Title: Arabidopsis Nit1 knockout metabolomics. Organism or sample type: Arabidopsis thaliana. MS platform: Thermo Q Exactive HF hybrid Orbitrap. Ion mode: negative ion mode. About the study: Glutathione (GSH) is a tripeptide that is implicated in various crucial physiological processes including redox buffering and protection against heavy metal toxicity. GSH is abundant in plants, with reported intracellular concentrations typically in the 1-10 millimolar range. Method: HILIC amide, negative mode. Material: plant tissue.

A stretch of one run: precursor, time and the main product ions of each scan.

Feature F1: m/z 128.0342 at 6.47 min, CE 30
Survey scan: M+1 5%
below 4%: 82.0287 | above 50% of base peak: 128.0343

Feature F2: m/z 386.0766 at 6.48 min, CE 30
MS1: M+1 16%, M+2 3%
above 50% of base peak: 194.0487

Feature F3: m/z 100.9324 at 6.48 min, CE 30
below 4%: 59.0128,69.9716 | 4-15%: 73.0287 | above 50% of base peak: 100.9325

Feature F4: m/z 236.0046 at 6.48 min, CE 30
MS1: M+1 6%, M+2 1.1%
4-15%: 142.9977 | above 50% of base peak: 61.9870

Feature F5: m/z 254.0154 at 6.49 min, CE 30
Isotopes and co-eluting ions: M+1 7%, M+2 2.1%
above 50% of base peak: 61.9870

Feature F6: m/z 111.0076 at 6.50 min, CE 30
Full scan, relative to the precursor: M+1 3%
4-15%: 74.5160,55.1565 | 15-50%: 111.0073,55.0174 | above 50% of base peak: 83.0127

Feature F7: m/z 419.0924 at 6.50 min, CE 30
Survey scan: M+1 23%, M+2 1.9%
below 4%: 419.0913,157.0397 | above 50% of base peak: 215.0282

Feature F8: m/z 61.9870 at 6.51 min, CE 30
above 50% of base peak: 61.9870

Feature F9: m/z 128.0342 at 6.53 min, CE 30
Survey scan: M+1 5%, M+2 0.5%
below 4%: 69.9572,58.9664,60.9950 | above 50% of base peak: 128.0343

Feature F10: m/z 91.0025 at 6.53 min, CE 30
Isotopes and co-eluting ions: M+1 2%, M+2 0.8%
above 50% of base peak: 56.9668,77.6904,68.5657

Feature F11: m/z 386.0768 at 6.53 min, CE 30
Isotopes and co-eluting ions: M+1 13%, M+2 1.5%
above 50% of base peak: 194.0488

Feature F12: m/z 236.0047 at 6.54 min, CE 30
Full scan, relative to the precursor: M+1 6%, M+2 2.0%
4-15%: 142.9976 | above 50% of base peak: 61.9870
